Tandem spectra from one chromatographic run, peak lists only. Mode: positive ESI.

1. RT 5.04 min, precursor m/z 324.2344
159.0634 = 10
172.0765 = 25
173.0844 = 6
183.0625 = 4
184.0736 = 45
185.0914 = 8
186.0848 = 7
186.9902 = 5
198.0934 = 33
199.1010 = 13
200.1024 = 8
209.8590 = 4
210.0899 = 6
224.1043 = 8
239.1451 = 7
284.2044 = 6
324.2322 = 100

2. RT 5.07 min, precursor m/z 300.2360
159.0687 = 28
160.0702 = 3
168.0781 = 2
172.0762 = 16
173.0810 = 3
184.0756 = 18
185.0825 = 8
186.0901 = 5
187.0925 = 1
198.0886 = 2
199.0945 = 1
214.1264 = 1
298.2180 = 34
300.2342 = 100

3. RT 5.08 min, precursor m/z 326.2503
145.0540 = 4
159.0681 = 21
160.0743 = 19
168.0742 = 5
170.0634 = 3
172.0764 = 62
173.0848 = 10
181.0965 = 4
183.0641 = 7
184.0750 = 34
185.0860 = 15
186.0876 = 15
198.0925 = 31
199.0965 = 11
213.1146 = 6
268.1259 = 4
324.2296 = 73
326.2484 = 100

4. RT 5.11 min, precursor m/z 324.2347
146.0480 = 3
159.0669 = 34
160.0746 = 6
168.0815 = 6
172.0774 = 51
173.0839 = 16
184.0758 = 24
185.0802 = 12
186.0899 = 4
188.0988 = 3
198.0900 = 32
199.0985 = 5
200.1112 = 3
228.0975 = 3
230.9173 = 3
256.2369 = 3
270.1863 = 3
324.2326 = 100

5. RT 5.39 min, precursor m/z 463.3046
205.0395 = 10
215.0944 = 14
337.1420 = 7
433.1928 = 7
461.6887 = 5
463.3045 = 100

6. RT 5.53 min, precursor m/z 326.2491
159.0681 = 17
168.0869 = 7
172.0786 = 16
184.0720 = 25
185.0818 = 19
186.0958 = 9
198.0896 = 8
205.0395 = 7
209.0752 = 6
212.1185 = 8
255.1467 = 8
263.1193 = 7
315.2031 = 10
326.2491 = 100

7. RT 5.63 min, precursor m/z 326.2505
81.0685 = 4
83.0489 = 6
105.0021 = 4
159.0652 = 13
160.0752 = 14
170.0552 = 3
172.0744 = 21
173.0845 = 6
183.0665 = 4
184.0744 = 18
185.0831 = 19
186.0946 = 11
203.0996 = 4
221.1050 = 3
236.1089 = 4
253.0937 = 4
271.1158 = 4
326.2485 = 100

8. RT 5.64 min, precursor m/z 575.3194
104.9891 = 7
149.0132 = 8
189.0266 = 6
233.1091 = 25
265.1078 = 6
286.1851 = 7
289.1473 = 6
302.1785 = 6
309.1996 = 5
347.2226 = 8
379.1700 = 100
380.1766 = 25
397.1713 = 6
406.1905 = 6
407.1990 = 6
411.2420 = 6
507.3356 = 6
519.2786 = 5

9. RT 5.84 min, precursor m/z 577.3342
104.9825 = 7
233.1186 = 19
244.1489 = 6
261.1477 = 7
268.8573 = 11
288.1943 = 7
311.2578 = 5
314.1397 = 7
316.3012 = 6
379.1700 = 100
380.0578 = 5
380.1743 = 22
407.2045 = 38
408.1935 = 11
469.4906 = 10
575.4219 = 9

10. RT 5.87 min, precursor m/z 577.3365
104.9890 = 8
120.9893 = 9
149.0287 = 10
215.0991 = 10
217.1325 = 7
233.1113 = 19
234.1246 = 6
261.1522 = 10
277.2198 = 7
305.1329 = 8
319.1756 = 10
321.2471 = 12
341.1440 = 7
379.0547 = 10
379.1698 = 100
380.1782 = 15
407.2016 = 33
413.2478 = 7

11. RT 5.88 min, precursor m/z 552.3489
130.0719 = 10
153.1261 = 15
171.1290 = 11
187.0563 = 12
211.1285 = 94
239.1725 = 17
273.1622 = 12
291.1449 = 15
301.1376 = 11
357.1894 = 77
385.2170 = 46
407.2829 = 16
409.2915 = 100
410.3512 = 11
437.2209 = 11
443.2661 = 11
451.3142 = 11
549.3776 = 12

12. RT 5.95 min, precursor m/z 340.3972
147.0667 = 91
159.0671 = 78
173.0022 = 81
226.0901 = 97
285.1726 = 100
323.1743 = 66
325.1483 = 59
338.2896 = 75
338.7118 = 66

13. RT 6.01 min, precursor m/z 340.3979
175.0578 = 3
261.1779 = 5
299.1933 = 5
301.1591 = 3
340.3952 = 100

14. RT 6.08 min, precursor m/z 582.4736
84.0800 = 13
102.0897 = 15
169.0505 = 9
210.0924 = 10
255.1253 = 9
299.1975 = 13
311.2923 = 47
313.3035 = 11
325.2128 = 26
326.3301 = 9
330.2509 = 11
368.3506 = 100
368.9307 = 11
369.3499 = 48
394.3627 = 12
435.3109 = 29
436.3143 = 16
582.4805 = 20

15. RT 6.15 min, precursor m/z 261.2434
146.0557 = 19
147.0646 = 35
175.0670 = 100
176.0673 = 17
186.1283 = 14
188.0690 = 15

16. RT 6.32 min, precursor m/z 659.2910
260.1702 = 11
289.2451 = 11
309.1213 = 10
313.2094 = 14
335.2366 = 13
338.0200 = 13
364.7565 = 16
389.2339 = 8
400.3793 = 8
613.0359 = 13
657.4669 = 12
659.2854 = 100

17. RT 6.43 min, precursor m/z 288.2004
88.0774 = 7
118.0691 = 6
125.0112 = 7
147.0609 = 7
174.0595 = 7
175.0619 = 53
176.0668 = 7
186.0506 = 14
187.0544 = 12
188.0709 = 14
189.0611 = 7
201.0783 = 8
236.1375 = 8
258.1887 = 7
260.1487 = 11
272.2095 = 7
286.1774 = 29
288.1969 = 100

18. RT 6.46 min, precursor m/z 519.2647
251.0390 = 6
251.1400 = 7
300.1538 = 7
307.1067 = 4
313.0894 = 4
364.1960 = 3
396.3201 = 4
419.2166 = 4
475.3946 = 6
477.3239 = 4
516.4429 = 4
519.2587 = 100

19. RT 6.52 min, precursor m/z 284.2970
85.1000 = 4
88.0783 = 3
92.0517 = 3
95.0847 = 3
97.0965 = 3
116.1089 = 3
130.1182 = 3
147.0660 = 3
149.1266 = 6
159.1548 = 3
175.0639 = 7
186.0536 = 10
188.0631 = 6
189.0872 = 3
200.0761 = 4
200.1971 = 3
228.2314 = 3
284.2939 = 100

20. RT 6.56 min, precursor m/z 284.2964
121.1013 = 6
129.0994 = 6
134.0786 = 7
149.1296 = 8
175.0534 = 5
177.1597 = 5
186.0539 = 25
188.0732 = 11
189.0700 = 5
197.0942 = 9
200.0674 = 6
210.1541 = 6
215.2203 = 5
226.1033 = 23
227.1028 = 7
237.1477 = 6
267.1349 = 7
284.2935 = 100

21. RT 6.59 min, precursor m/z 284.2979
69.0665 = 3
72.0431 = 3
96.0942 = 4
121.0620 = 3
147.0661 = 3
149.1294 = 3
154.0658 = 4
175.0616 = 7
183.0532 = 3
186.0538 = 12
186.1827 = 6
188.0719 = 4
196.1287 = 3
226.0956 = 10
227.0981 = 4
228.2315 = 3
282.1622 = 6
284.2941 = 100

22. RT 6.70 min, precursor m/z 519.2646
251.0487 = 5
308.1236 = 7
313.1002 = 7
315.2348 = 7
345.1579 = 5
363.1565 = 7
385.2312 = 7
420.2345 = 4
469.1992 = 4
479.2656 = 19
503.2362 = 5
519.2625 = 100

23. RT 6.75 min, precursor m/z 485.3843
67.0527 = 6
194.1343 = 4
211.0812 = 12
225.1606 = 4
249.1436 = 5
271.0769 = 5
385.2375 = 9
426.3590 = 6
482.3749 = 5
482.4695 = 6
485.3806 = 100

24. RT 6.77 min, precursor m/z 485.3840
196.1202 = 6
211.0834 = 8
275.2492 = 6
286.1956 = 6
386.2461 = 4
393.3185 = 10
481.2754 = 4
485.3800 = 100

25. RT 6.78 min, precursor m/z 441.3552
193.1944 = 5
257.7592 = 5
305.1328 = 4
324.3322 = 3
385.2320 = 5
399.2679 = 2
402.2685 = 4
439.3109 = 3
441.3544 = 100

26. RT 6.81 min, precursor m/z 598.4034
188.0990 = 10
239.0862 = 5
283.2706 = 7
347.2705 = 5
595.3822 = 4
598.3986 = 100

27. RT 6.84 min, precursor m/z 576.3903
172.1228 = 6
189.1318 = 8
226.9437 = 10
264.1538 = 7
287.8914 = 7
312.1882 = 8
377.2174 = 5
395.2300 = 8
432.3433 = 12
435.2175 = 7
556.5577 = 8
569.2915 = 7
573.3595 = 5
576.3845 = 100

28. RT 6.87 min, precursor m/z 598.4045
107.0695 = 5
158.9702 = 4
203.1810 = 4
211.1348 = 4
221.1425 = 4
255.1153 = 7
299.2156 = 3
314.2069 = 4
327.2196 = 5
340.3435 = 3
341.2496 = 3
424.8734 = 4
487.3208 = 4
507.2772 = 4
555.4445 = 3
595.4766 = 2
596.3103 = 4
598.3974 = 100

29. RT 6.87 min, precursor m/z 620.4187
111.1104 = 74
255.1254 = 59
261.1781 = 67
262.2505 = 64
286.1846 = 59
298.3122 = 100
319.1753 = 62
469.3378 = 59
475.1140 = 90
496.2687 = 74
537.1794 = 62
554.3784 = 62
562.5276 = 79
563.1930 = 77
617.4370 = 38

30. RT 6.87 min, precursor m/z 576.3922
133.0841 = 10
172.1142 = 4
242.1506 = 6
286.1846 = 4
298.2351 = 5
371.1626 = 5
537.3076 = 5
551.3060 = 4
574.3663 = 3
576.3857 = 100

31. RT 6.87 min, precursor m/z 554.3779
80.0557 = 6
151.1447 = 6
173.0856 = 4
225.1129 = 3
233.1500 = 4
239.1249 = 4
256.1650 = 5
283.1839 = 6
286.1846 = 5
409.2995 = 3
422.2235 = 4
451.3949 = 5
464.3659 = 4
543.3576 = 5
551.3881 = 10
552.4062 = 4
554.3698 = 100

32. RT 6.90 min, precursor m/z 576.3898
243.1231 = 4
461.3205 = 5
537.3069 = 15
538.3226 = 4
553.3571 = 8
569.2892 = 5
573.3970 = 5
573.5556 = 4
576.3859 = 100

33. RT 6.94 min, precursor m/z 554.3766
144.0745 = 4
158.9619 = 5
166.0881 = 5
211.1252 = 5
226.9430 = 3
229.1473 = 4
298.2347 = 5
312.3111 = 3
336.3916 = 4
410.8271 = 4
514.5814 = 5
546.3624 = 2
551.3593 = 4
551.6204 = 2
552.4282 = 4
554.3735 = 100

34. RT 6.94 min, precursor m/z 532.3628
144.0745 = 76
177.1086 = 62
182.0886 = 81
194.0987 = 84
223.1277 = 62
229.1376 = 100
245.0753 = 57
274.1920 = 68
288.0310 = 76
329.2247 = 95
400.2501 = 57

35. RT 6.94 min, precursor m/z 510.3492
87.0455 = 9
237.0984 = 8
242.2396 = 6
250.0800 = 7
279.1434 = 7
313.3032 = 7
383.3318 = 5
469.3233 = 6
507.3303 = 5
510.3448 = 100

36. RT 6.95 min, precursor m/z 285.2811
146.0583 = 11
147.0583 = 11
168.0738 = 10
175.0639 = 48
176.0715 = 12
186.0555 = 100
187.0562 = 21
188.0676 = 12
189.0698 = 10
198.0885 = 10
200.0581 = 7
202.0776 = 7
203.0716 = 10
205.0932 = 10
215.0879 = 9
242.1106 = 8
268.2087 = 8

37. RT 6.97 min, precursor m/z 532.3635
142.9446 = 5
223.1376 = 3
234.0950 = 4
243.1435 = 7
292.1461 = 5
377.2167 = 5
397.2340 = 3
403.1635 = 3
404.2265 = 3
455.4396 = 3
488.1936 = 4
499.2693 = 4
508.3257 = 4
526.3024 = 3
529.2751 = 3
529.4009 = 6
530.4490 = 3
532.3627 = 100

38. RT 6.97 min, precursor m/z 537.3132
175.0703 = 3
288.1613 = 4
302.1668 = 3
330.2939 = 3
373.3147 = 3
408.2864 = 3
494.1551 = 3
515.3921 = 3
521.4879 = 3
532.8594 = 4
534.3760 = 2
535.3940 = 2
537.3056 = 100

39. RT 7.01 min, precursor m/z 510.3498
217.1045 = 7
219.1285 = 12
271.1826 = 19
316.1653 = 9
421.2426 = 8
461.3088 = 9
466.3587 = 5
469.2283 = 10
471.8139 = 12
508.3922 = 11
510.3505 = 100

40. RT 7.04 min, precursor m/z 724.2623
333.0333 = 5
359.0481 = 6
399.0815 = 6
415.1092 = 5
417.1062 = 4
433.1220 = 5
627.1616 = 4
667.2050 = 14
668.2109 = 6
669.1884 = 5
683.2358 = 100
684.2358 = 29
685.2346 = 51
686.2328 = 9
722.3631 = 5

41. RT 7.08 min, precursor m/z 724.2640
241.1897 = 6
279.1160 = 6
333.0303 = 12
359.0420 = 7
361.0369 = 6
393.3015 = 6
399.0852 = 9
413.2656 = 9
415.1027 = 14
522.1583 = 7
627.1782 = 7
667.2012 = 28
683.2337 = 100
684.2307 = 40
685.2274 = 58
686.2301 = 9
721.3625 = 8
722.3583 = 9

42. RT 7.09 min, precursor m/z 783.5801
161.1037 = 6
185.1380 = 5
189.0223 = 4
203.1721 = 4
242.9153 = 4
281.1728 = 5
301.1425 = 9
344.9101 = 6
372.2813 = 5
380.2688 = 5
393.2947 = 100
394.3025 = 29
395.2973 = 5
399.3463 = 5
413.2640 = 87
414.2662 = 11
445.3621 = 6
683.2433 = 4

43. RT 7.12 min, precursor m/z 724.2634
223.0526 = 4
226.9534 = 4
279.1120 = 6
359.0495 = 6
385.3093 = 4
399.0794 = 7
413.2576 = 3
415.1000 = 4
417.1064 = 4
433.1172 = 7
627.1653 = 4
667.2030 = 13
668.1996 = 5
669.1997 = 6
683.2324 = 100
684.2347 = 30
685.2314 = 43
686.2419 = 11

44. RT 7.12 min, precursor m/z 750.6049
301.1424 = 10
413.2647 = 100
414.2679 = 21

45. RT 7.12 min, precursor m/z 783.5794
211.0889 = 8
260.1701 = 6
281.1715 = 6
301.1339 = 9
372.7738 = 5
391.2863 = 5
393.2976 = 100
394.3038 = 28
403.1644 = 5
413.2674 = 81
414.2629 = 10
443.3278 = 5
445.3319 = 10
447.2970 = 9
465.2189 = 8
618.2390 = 6
644.3105 = 5
739.5757 = 8

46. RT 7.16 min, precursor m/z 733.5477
172.1148 = 2
217.0956 = 3
245.1863 = 2
259.1639 = 2
260.1705 = 2
272.1707 = 2
284.1512 = 2
354.3265 = 2
360.3257 = 3
361.3199 = 2
390.3293 = 3
393.3072 = 12
394.3043 = 12
395.3075 = 9
399.3153 = 3
414.3121 = 3
600.3815 = 2
733.5461 = 100

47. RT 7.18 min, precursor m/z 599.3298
258.1437 = 1
260.1661 = 14
261.1727 = 4
262.1071 = 1
352.2539 = 1
375.0672 = 1
385.2708 = 1
404.4333 = 1
409.3192 = 1
427.2830 = 1
467.2293 = 1
499.2857 = 1
544.2964 = 1
545.6356 = 1
571.4546 = 1
582.1400 = 1
596.8422 = 1
599.3259 = 100

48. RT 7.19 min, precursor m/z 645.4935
171.0045 = 3
174.0773 = 3
260.1640 = 7
304.9779 = 4
394.2052 = 3
457.3071 = 2
496.2992 = 2
532.6998 = 3
599.3434 = 3
600.3296 = 12
601.3422 = 58
602.3463 = 45
603.3483 = 6
604.3766 = 2
620.6834 = 4
642.4606 = 2
643.2884 = 3
645.4939 = 100

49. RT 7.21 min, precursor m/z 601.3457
260.1642 = 2
599.3287 = 58
601.3434 = 100

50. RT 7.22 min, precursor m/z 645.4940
601.3420 = 100
602.3464 = 54
603.3464 = 15
604.3432 = 3
645.4922 = 33

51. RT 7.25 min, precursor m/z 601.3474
192.8581 = 1
211.0890 = 1
235.0586 = 1
288.1728 = 1
329.1951 = 1
354.1461 = 1
445.3089 = 1
493.3354 = 1
510.1538 = 1
560.4748 = 1
568.2734 = 1
568.3950 = 1
586.3452 = 1
598.8865 = 1
599.3246 = 12
601.3442 = 100

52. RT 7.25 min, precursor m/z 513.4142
173.1196 = 5
200.0679 = 4
211.0869 = 12
233.1116 = 4
260.1683 = 4
312.3010 = 5
394.1159 = 7
443.3069 = 3
457.3609 = 3
469.3804 = 4
471.2743 = 5
475.3931 = 4
483.4180 = 4
510.3161 = 19
510.8380 = 5
511.3215 = 8
511.4488 = 10
513.4117 = 100

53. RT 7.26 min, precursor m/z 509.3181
119.0829 = 5
207.2173 = 3
211.0839 = 4
315.1461 = 6
373.1556 = 4
377.2176 = 4
404.2660 = 5
434.3074 = 5
465.3291 = 4
469.3102 = 4
506.4523 = 5
507.3132 = 11
507.4507 = 3
509.3142 = 100

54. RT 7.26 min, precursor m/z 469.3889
172.1146 = 7
247.1462 = 4
259.1122 = 3
271.2037 = 3
279.2297 = 3
286.0451 = 2
366.2066 = 4
368.3566 = 3
415.3372 = 3
427.3130 = 6
428.2919 = 3
429.3006 = 3
431.3351 = 2
432.3436 = 2
466.4297 = 5
467.3384 = 3
469.3868 = 100

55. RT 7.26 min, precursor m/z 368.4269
189.1056 = 7
324.3298 = 11
330.2600 = 6
366.3042 = 6
368.4260 = 100

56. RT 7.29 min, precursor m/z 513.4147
96.0509 = 4
211.0868 = 17
260.1678 = 9
286.1636 = 8
302.0014 = 4
399.2576 = 5
469.3444 = 4
470.4028 = 6
473.3244 = 6
475.2818 = 4
483.3759 = 6
510.3251 = 4
510.5282 = 5
511.4121 = 6
513.4114 = 100

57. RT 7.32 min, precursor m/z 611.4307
191.1266 = 6
196.9780 = 6
211.0700 = 5
217.1041 = 8
255.2251 = 6
267.9796 = 8
283.2591 = 6
284.2684 = 5
303.2205 = 6
420.8755 = 6
526.3318 = 5
568.4544 = 5
576.3846 = 7
607.5074 = 5
608.3935 = 7
609.3312 = 10
609.5035 = 5
611.4290 = 100

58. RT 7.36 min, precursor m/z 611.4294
260.1736 = 10
261.1576 = 10
271.1087 = 9
276.1699 = 10
283.2546 = 11
342.3221 = 11
385.2443 = 10
411.2673 = 9
439.2622 = 7
457.2782 = 8
481.3591 = 8
539.3683 = 8
569.3820 = 8
607.4188 = 8
608.4675 = 8
609.3398 = 9
609.5103 = 8
611.4216 = 100

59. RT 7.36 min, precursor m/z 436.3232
157.1432 = 2
301.1595 = 3
323.1736 = 2
351.2333 = 2
364.2203 = 2
374.1776 = 3
379.2375 = 3
380.2538 = 11
381.2589 = 5
406.1257 = 4
406.2711 = 5
419.3340 = 3
420.2832 = 3
421.2943 = 2
433.1914 = 2
434.3534 = 2
436.3207 = 100

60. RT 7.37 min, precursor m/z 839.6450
260.1533 = 4
315.1455 = 5
421.3307 = 100
422.3361 = 24
441.2969 = 50
442.2951 = 19
544.6662 = 4
594.4286 = 3

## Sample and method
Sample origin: Pseudomonas aeruginosa
Instrument: microTOF LC
Sample: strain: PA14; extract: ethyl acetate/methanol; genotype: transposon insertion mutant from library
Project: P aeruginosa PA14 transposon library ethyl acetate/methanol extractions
